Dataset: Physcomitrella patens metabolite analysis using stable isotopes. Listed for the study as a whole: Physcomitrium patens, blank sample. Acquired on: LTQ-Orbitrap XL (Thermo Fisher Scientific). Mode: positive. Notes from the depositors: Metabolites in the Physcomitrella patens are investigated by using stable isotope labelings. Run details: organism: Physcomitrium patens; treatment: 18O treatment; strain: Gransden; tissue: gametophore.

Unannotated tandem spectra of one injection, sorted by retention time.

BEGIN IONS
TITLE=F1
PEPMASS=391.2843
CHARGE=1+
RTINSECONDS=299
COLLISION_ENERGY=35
149.0601 100
166.9635 18
259.2574 3
260.0089 4
260.7479 9
279.0064 32
END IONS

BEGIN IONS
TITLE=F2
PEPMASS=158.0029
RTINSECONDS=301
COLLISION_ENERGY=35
107.0087 29
116.9925 100
END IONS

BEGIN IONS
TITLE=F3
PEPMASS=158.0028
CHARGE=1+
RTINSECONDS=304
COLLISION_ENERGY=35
107.0077 28
116.9925 100
END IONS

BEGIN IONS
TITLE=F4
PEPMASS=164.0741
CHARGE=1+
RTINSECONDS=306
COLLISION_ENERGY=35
102.1194 100
145.9595 2
END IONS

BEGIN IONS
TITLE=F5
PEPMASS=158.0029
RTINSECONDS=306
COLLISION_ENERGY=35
107.0507 32
117.0163 100
END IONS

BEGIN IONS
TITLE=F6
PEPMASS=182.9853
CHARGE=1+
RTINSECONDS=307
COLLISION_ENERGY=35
139.0906 4
142.0081 100
159.8805 2
END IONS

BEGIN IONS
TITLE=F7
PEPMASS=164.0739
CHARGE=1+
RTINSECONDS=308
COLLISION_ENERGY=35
102.0959 100
145.9560 2
END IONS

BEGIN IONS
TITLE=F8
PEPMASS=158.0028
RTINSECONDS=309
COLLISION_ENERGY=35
107.0033 29
117.0124 100
END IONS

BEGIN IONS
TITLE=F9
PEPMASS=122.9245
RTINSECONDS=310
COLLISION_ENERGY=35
88.9019 8
96.0795 15
101.9909 99
104.0379 28
109.9670 6
114.1091 100
END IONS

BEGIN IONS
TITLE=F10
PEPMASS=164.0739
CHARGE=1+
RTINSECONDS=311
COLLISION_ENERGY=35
102.1328 100
END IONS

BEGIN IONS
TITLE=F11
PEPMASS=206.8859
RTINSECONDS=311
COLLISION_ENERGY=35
123.1285 100
END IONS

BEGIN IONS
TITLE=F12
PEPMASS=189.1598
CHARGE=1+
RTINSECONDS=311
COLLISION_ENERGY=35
60.1590 17
84.1537 9
130.1168 100
END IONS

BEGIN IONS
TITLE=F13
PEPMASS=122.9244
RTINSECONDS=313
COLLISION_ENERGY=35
88.0990 87
105.0683 21
114.0822 100
114.8875 36
END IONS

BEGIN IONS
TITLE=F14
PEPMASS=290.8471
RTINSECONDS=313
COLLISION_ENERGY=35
123.0404 3
206.8844 100
END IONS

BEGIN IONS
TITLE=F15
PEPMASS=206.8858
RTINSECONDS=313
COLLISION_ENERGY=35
122.9457 100
END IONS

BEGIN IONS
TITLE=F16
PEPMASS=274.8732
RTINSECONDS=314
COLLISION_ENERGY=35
122.9469 37
190.8913 100
206.9262 56
END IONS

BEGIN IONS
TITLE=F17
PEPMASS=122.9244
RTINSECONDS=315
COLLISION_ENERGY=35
79.2696 100
88.2249 62
94.1503 55
114.0430 64
END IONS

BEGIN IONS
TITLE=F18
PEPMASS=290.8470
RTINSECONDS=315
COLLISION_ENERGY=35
122.9572 3
206.8214 100
END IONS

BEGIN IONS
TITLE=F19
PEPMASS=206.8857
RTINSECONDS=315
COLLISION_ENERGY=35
123.0697 100
END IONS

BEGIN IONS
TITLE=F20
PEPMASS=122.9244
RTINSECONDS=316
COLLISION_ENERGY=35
99.9659 100
105.2879 80
END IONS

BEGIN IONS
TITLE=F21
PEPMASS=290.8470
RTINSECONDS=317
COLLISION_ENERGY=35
123.0388 3
206.7991 100
END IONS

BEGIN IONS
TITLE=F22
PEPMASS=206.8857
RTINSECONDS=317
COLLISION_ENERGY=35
122.9215 100
END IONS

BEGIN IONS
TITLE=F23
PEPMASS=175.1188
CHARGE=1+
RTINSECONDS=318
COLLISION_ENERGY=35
112.1249 7
130.1574 41
131.1657 3
140.1495 2
157.1830 64
158.1269 100
159.1907 8
END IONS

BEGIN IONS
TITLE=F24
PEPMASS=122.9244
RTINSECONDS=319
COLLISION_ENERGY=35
114.2849 100
END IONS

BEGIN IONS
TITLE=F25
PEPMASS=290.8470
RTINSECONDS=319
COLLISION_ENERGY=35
122.9740 3
206.8040 100
END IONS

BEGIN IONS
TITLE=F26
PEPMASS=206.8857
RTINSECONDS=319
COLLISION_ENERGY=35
122.9889 100
END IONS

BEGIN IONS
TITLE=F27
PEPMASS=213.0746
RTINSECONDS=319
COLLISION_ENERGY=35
195.2783 20
196.0862 100
END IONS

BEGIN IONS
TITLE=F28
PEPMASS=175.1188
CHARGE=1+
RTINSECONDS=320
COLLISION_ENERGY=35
112.0570 7
116.0670 63
130.1532 38
140.1192 3
157.1375 63
158.1265 100
END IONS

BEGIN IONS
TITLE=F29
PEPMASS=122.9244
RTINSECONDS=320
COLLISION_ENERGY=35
79.0722 47
94.2670 100
95.3031 97
114.1816 58
END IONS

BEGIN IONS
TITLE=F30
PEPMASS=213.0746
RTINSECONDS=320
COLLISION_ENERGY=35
195.1069 15
196.0778 100
END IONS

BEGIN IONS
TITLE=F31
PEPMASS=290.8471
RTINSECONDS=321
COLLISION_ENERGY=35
122.9740 3
206.9065 100
END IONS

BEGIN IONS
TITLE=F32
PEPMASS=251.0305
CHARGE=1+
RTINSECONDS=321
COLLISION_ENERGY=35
119.0531 23
191.0058 100
208.9991 63
232.9650 6
234.0817 9
END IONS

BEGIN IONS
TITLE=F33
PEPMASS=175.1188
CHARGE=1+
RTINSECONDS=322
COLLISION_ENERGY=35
116.0675 53
131.1281 2
140.1066 3
157.1344 55
158.1281 100
END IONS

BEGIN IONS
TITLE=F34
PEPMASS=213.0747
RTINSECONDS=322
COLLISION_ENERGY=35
195.0892 14
196.0888 100
END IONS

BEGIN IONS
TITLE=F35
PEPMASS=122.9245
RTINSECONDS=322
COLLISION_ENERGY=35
92.1300 19
96.0979 30
104.0661 6
106.0190 12
114.0256 100
END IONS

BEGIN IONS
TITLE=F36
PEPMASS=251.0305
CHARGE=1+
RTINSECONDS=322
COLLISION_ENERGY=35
118.9982 23
190.9579 100
209.0280 63
233.0575 4
234.0309 9
END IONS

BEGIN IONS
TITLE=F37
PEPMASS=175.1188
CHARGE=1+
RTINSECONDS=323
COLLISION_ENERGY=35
115.0883 5
117.1465 41
141.0747 3
158.1173 79
159.1462 100
END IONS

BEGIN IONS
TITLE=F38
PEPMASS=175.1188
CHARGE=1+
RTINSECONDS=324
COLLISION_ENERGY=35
112.1122 5
115.1509 3
116.1018 59
130.1238 34
140.1278 3
157.1861 58
158.1031 100
159.1302 6
END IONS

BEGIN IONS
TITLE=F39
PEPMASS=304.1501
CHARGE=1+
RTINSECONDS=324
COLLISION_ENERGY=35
286.1116 100
END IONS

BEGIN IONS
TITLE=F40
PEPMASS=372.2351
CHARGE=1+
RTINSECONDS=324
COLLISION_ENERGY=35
154.1666 9
198.1289 100
236.1502 4
END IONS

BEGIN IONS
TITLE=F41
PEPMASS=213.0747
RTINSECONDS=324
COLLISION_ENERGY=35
195.2209 22
196.0990 100
END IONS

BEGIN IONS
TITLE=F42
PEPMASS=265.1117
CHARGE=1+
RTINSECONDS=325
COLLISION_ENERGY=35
122.1494 100
144.0661 52
156.0654 3
END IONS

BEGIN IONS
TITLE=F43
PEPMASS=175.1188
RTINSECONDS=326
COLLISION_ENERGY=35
114.0782 4
116.0743 63
130.1568 38
140.1358 3
157.1720 68
158.1232 100
END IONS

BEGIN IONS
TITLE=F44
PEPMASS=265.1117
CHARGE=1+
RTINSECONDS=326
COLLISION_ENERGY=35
122.1425 100
144.0736 39
156.1351 3
END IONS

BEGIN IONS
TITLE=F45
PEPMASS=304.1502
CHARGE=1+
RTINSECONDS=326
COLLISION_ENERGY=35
286.1642 100
END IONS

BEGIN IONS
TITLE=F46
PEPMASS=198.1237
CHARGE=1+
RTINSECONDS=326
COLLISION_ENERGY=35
60.2533 2
95.1360 7
154.1577 100
END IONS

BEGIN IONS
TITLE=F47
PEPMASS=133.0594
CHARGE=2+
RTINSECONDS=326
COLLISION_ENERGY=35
81.0872 27
100.0656 3
112.3123 6
113.0676 21
118.0735 12
122.1649 41
123.1519 100
124.1291 84
125.0878 4
126.1702 5
143.0152 28
144.0756 63
149.1851 3
235.2162 29
END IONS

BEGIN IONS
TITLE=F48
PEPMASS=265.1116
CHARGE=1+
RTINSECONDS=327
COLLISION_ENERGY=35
122.1313 100
123.1298 5
144.0703 52
145.1057 3
156.0765 3
END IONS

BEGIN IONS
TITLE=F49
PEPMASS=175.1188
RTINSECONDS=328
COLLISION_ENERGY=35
112.1320 6
116.1106 59
130.1599 38
140.1697 3
157.1380 70
158.1434 100
END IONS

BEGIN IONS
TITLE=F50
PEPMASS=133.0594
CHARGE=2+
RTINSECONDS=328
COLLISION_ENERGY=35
81.0962 24
99.1110 2
100.1386 6
101.2975 3
112.0892 5
113.0928 26
118.1794 13
122.1113 36
123.1147 100
124.1815 79
125.2765 3
126.1764 6
143.0774 37
144.0897 67
145.1938 5
149.1755 2
235.0888 36
236.1833 3
END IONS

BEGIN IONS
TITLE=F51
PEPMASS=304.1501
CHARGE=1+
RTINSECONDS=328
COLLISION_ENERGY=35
286.2133 100
END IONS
